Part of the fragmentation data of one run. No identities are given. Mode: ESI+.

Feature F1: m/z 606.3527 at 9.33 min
234.9391   18
252.9493   100
253.9498   20
254.9484   15
257.9622   5
276.9834   7

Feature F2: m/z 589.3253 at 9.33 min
234.9406   12
235.9414   14
252.9481   100
253.9520   23
254.9449   9
276.9891   5
400.0978   5
419.2776   4
475.9806   4
587.5522   13

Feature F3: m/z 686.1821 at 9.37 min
167.0555   18
223.0623   92
225.0426   74
285.0107   18
299.0631   100
300.0620   24
301.0570   18
355.0699   63
359.0262   29
429.0902   20

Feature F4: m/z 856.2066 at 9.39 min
299.0621   9
301.0598   6
355.0699   17
356.0703   13
357.0675   19
358.0681   7
359.0281   6
361.0264   7
373.0978   6
856.2071   100

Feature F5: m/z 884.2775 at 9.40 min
223.0644   33
285.0079   37
299.0613   51
355.0671   100
356.0695   78
357.0678   87
359.0258   39
371.1030   34
373.1004   43
543.1227   33

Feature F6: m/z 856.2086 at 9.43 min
299.0614   21
300.0638   18
301.0619   17
355.0683   32
356.0701   30
357.0670   30
359.0314   16
361.0280   13
373.0958   13
856.2050   100

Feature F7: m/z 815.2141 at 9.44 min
167.0545   38
225.0442   20
239.0951   100
240.0961   19
285.0049   30
299.0588   70
344.9697   25
355.0695   63
356.0657   21
359.0283   53

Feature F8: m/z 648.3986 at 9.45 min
234.9403   15
252.9493   100
253.9495   13
254.9454   8
276.9842   5

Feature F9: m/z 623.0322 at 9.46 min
252.9502   80
331.9534   17
393.9744   20
413.9800   17
455.9882   25
475.9928   21
477.9883   35
540.0076   100
558.0189   33
623.0311   93

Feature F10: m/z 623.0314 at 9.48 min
331.9567   16
393.9683   36
415.9715   15
455.9847   14
475.9923   31
477.9899   46
540.0063   100
541.0031   19
558.0132   34
623.0307   94

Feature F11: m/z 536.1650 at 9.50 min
149.0446   9
167.0551   35
239.0950   12
281.0513   12
299.0618   100
300.0628   25
301.0590   15
344.9767   19
359.0281   13
415.0357   14

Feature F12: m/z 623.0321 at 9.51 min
331.9533   14
393.9693   29
413.9744   13
415.9698   15
455.9888   17
475.9985   26
477.9921   39
540.0058   100
558.0184   33
623.0319   98

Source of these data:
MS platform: maXis
Study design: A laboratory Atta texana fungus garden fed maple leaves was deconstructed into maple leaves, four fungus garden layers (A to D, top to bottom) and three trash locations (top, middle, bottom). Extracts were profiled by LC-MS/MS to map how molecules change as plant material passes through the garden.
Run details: method: C18 reversed phase LC, maXis Q-TOF, ESI positive; run type: blank
Title: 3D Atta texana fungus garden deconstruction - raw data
